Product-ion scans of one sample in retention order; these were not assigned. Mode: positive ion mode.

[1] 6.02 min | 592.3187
124.075; 5
180.102; 31
181.103; 6
212.096; 3
214.146; 4
273.153; 10
299.138; 26
300.139; 12
301.153; 100
302.161; 14
303.170; 35
304.172; 13
343.162; 27
344.169; 5
464.178; 4
464.214; 8
466.230; 12
467.228; 4
589.249; 4
589.295; 5
590.296; 5
592.318; 8

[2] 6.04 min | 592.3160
180.101; 52
181.103; 7
214.144; 5
241.124; 4
242.140; 4
271.138; 4
273.156; 5
287.137; 4
299.135; 35
300.140; 7
301.153; 100
302.156; 20
303.166; 38
304.170; 9
305.183; 5
333.186; 4
343.162; 31
344.168; 4
466.228; 10
467.231; 6
589.302; 9
592.319; 12

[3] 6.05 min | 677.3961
121.080; 8
137.135; 10
157.051; 14
197.127; 8
253.047; 10
254.046; 8
322.855; 8
337.099; 36
338.118; 10
339.122; 8
365.134; 100
366.144; 13
394.118; 9
423.827; 8
529.080; 11
537.475; 11
538.511; 27
539.502; 10
545.767; 13
573.367; 14
633.411; 10
634.883; 14

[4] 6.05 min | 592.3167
162.093; 4
180.100; 25
181.103; 6
186.102; 3
242.134; 5
273.122; 3
273.160; 6
299.136; 34
301.151; 100
302.156; 20
303.168; 24
304.168; 10
343.162; 22
344.169; 5
464.215; 4
466.178; 3
466.232; 13
559.079; 3
589.272; 3
589.306; 3
590.309; 3
592.310; 7

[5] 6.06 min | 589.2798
180.101; 42
181.099; 3
211.121; 3
225.109; 3
226.103; 4
242.143; 4
260.736; 4
299.135; 35
300.138; 12
301.152; 100
302.158; 16
303.168; 40
304.158; 5
343.162; 29
344.173; 3
346.190; 4
406.204; 3
462.199; 3
464.220; 7
465.228; 5
466.227; 5
587.286; 3

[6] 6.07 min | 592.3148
180.102; 38
241.123; 3
242.137; 3
272.113; 4
273.156; 8
299.137; 24
300.145; 4
301.152; 100
302.156; 13
303.168; 34
304.175; 13
333.187; 3
343.162; 23
344.164; 3
345.169; 5
464.219; 7
466.232; 10
467.239; 5
468.232; 4
589.307; 6
590.326; 5
592.317; 10

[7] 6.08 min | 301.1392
104.997; 5
120.068; 5
135.116; 3
177.978; 3
179.068; 3
184.183; 5
203.183; 4
206.023; 5
207.170; 4
235.087; 3
238.108; 4
242.010; 6
247.935; 4
254.015; 3
259.996; 3
273.170; 4
275.147; 4
277.086; 4
281.180; 5
285.210; 4
299.224; 4
301.137; 100

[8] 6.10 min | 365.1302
83.016; 4
130.076; 3
139.072; 3
139.088; 4
181.157; 3
195.023; 3
212.916; 5
229.068; 4
239.139; 4
240.048; 3
245.151; 3
247.158; 3
275.156; 12
297.211; 5
302.161; 3
303.137; 5
309.742; 6
321.149; 3
325.152; 3
325.785; 3
340.241; 3
365.136; 100

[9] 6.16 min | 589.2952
167.121; 5
180.101; 59
181.100; 5
229.130; 5
239.115; 6
286.124; 4
287.144; 6
299.138; 100
300.143; 25
301.152; 87
302.157; 7
303.169; 77
304.176; 11
343.161; 24
344.164; 7
345.171; 4
464.212; 17
466.235; 11
518.337; 5
586.260; 5
587.281; 12
589.302; 27

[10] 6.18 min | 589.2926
104.106; 5
124.074; 8
164.072; 4
180.101; 46
181.103; 8
196.098; 4
212.100; 5
271.147; 6
273.158; 4
297.126; 5
299.137; 100
300.140; 30
301.153; 57
302.155; 12
303.171; 53
304.168; 10
343.164; 19
344.168; 6
464.215; 14
465.225; 4
466.223; 4
573.273; 3

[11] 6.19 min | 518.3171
86.094; 6
104.105; 26
114.084; 5
142.030; 4
181.084; 4
184.074; 6
189.016; 5
214.929; 4
313.273; 10
339.794; 5
343.091; 4
353.969; 4
365.123; 5
367.229; 4
406.034; 4
459.243; 40
460.251; 18
471.486; 4
491.263; 5
499.284; 6
514.797; 4
518.318; 100

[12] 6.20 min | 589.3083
104.105; 5
124.076; 6
180.103; 48
197.071; 6
211.085; 5
212.132; 6
239.117; 6
243.149; 7
271.144; 7
273.156; 6
285.124; 8
287.137; 7
299.136; 100
301.153; 70
303.169; 58
304.171; 13
343.163; 28
344.168; 6
464.214; 22
465.228; 5
587.176; 5
589.306; 22

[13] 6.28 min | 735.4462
82.944; 10
140.067; 8
152.071; 12
177.112; 9
184.067; 16
195.138; 8
205.096; 10
223.099; 10
242.291; 13
392.134; 9
454.114; 10
489.265; 9
504.041; 12
516.177; 8
523.113; 10
545.619; 10
546.365; 10
632.400; 8
689.458; 20
697.443; 8
732.557; 13
735.449; 100

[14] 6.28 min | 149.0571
105.032; 26
131.971; 8
149.059; 100

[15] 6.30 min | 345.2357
76.025; 3
86.097; 5
105.034; 5
105.069; 4
113.062; 4
127.118; 5
163.076; 21
164.079; 8
209.145; 3
241.304; 4
249.266; 7
283.159; 5
285.062; 5
287.161; 3
288.135; 5
291.266; 5
308.266; 5
331.232; 3
343.146; 5
343.230; 5
345.236; 100

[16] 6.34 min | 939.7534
321.209; 9
339.219; 36
340.224; 7
345.237; 29
357.230; 40
358.234; 8
375.241; 19
376.244; 4
639.486; 100
640.490; 40
641.488; 9
645.505; 4

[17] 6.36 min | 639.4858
89.063; 5
164.044; 3
213.112; 5
240.099; 3
241.213; 3
302.083; 4
321.210; 18
322.222; 6
337.104; 42
338.125; 5
339.167; 4
339.220; 74
340.217; 13
345.235; 5
357.231; 63
358.232; 14
372.093; 3
375.240; 43
376.247; 13
398.240; 4
506.256; 3
639.487; 100

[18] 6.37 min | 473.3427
109.100; 3
132.007; 3
137.039; 3
146.126; 5
168.038; 3
185.161; 5
243.066; 3
259.204; 4
269.195; 3
299.236; 3
339.216; 4
345.234; 13
347.240; 3
355.225; 3
358.234; 3
363.169; 3
379.220; 3
428.933; 3
470.313; 4
471.187; 5
471.321; 8
473.348; 100

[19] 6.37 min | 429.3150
99.051; 6
127.058; 5
175.106; 5
203.107; 5
205.189; 6
243.025; 5
311.229; 4
340.215; 4
341.177; 5
341.228; 8
345.018; 6
357.230; 11
358.232; 4
371.181; 9
376.244; 5
385.186; 5
391.477; 5
407.184; 5
413.308; 8
427.211; 5
427.294; 4
429.314; 100

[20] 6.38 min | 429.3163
100.109; 4
121.099; 4
134.032; 7
157.085; 3
172.992; 3
176.897; 4
192.121; 4
196.074; 5
231.120; 3
245.231; 4
311.215; 3
313.133; 4
317.182; 3
327.080; 5
337.258; 8
340.220; 5
391.126; 3
391.185; 5
413.240; 4
427.063; 3
427.303; 7
429.316; 100

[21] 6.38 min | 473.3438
93.069; 9
165.088; 7
170.992; 7
174.034; 9
177.112; 9
181.098; 7
189.030; 7
238.128; 9
279.232; 8
283.105; 8
294.056; 10
339.068; 9
345.241; 7
356.262; 8
395.228; 13
415.241; 12
435.266; 8
440.261; 11
447.213; 7
470.322; 9
471.312; 7
473.339; 100

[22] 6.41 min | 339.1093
337.104; 100
339.112; 11

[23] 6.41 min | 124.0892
83.064; 6
84.958; 3
107.065; 2
113.962; 2
120.026; 2
124.086; 100

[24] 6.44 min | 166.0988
83.059; 4
84.043; 4
84.960; 16
102.971; 3
109.077; 2
123.076; 3
124.086; 38
125.086; 8
125.985; 4
131.087; 4
136.095; 5
137.103; 4
139.092; 3
148.086; 7
156.023; 5
162.006; 3
166.096; 100

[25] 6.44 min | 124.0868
113.961; 2
124.087; 100

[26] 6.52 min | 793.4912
117.090; 6
175.131; 5
184.074; 18
231.080; 5
235.130; 5
262.924; 5
280.229; 5
333.164; 5
337.104; 100
338.094; 10
339.110; 12
343.149; 5
395.216; 6
403.019; 5
553.305; 5
747.487; 20
748.496; 13
789.530; 7
789.701; 5
790.593; 7
791.534; 6
793.498; 70

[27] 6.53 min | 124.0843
84.038; 2
124.087; 100

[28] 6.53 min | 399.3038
82.946; 5
85.026; 6
87.048; 9
107.084; 6
117.085; 5
121.101; 6
188.992; 7
216.028; 5
235.091; 6
264.850; 5
299.954; 6
307.985; 5
313.112; 4
327.121; 6
343.224; 4
359.119; 6
359.199; 5
381.272; 5
383.328; 7
393.830; 4
397.295; 8
399.309; 100

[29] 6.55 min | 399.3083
74.928; 5
85.028; 11
144.102; 4
200.812; 3
211.958; 3
224.016; 4
232.076; 7
242.957; 5
251.128; 5
256.123; 5
283.968; 4
309.118; 4
313.949; 5
314.207; 3
339.112; 5
373.186; 4
379.322; 3
380.308; 4
397.291; 8
399.304; 100

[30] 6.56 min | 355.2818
83.086; 6
95.090; 5
117.079; 5
145.105; 6
147.089; 6
162.997; 8
215.147; 5
216.101; 8
220.930; 8
230.837; 6
236.055; 5
239.168; 5
257.154; 5
297.204; 5
312.906; 4
314.292; 7
329.108; 5
332.316; 7
353.231; 5
355.280; 100

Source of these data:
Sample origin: Homo sapiens
MS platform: impact
Preparation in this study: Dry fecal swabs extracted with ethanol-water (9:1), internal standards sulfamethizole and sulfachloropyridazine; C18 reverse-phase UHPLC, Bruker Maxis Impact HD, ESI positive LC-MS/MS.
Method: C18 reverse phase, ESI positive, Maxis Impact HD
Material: feces
Time: day 6
Clinical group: healthy
Extract: ethanol-water (9:1)
Project: Malawi Legume Study
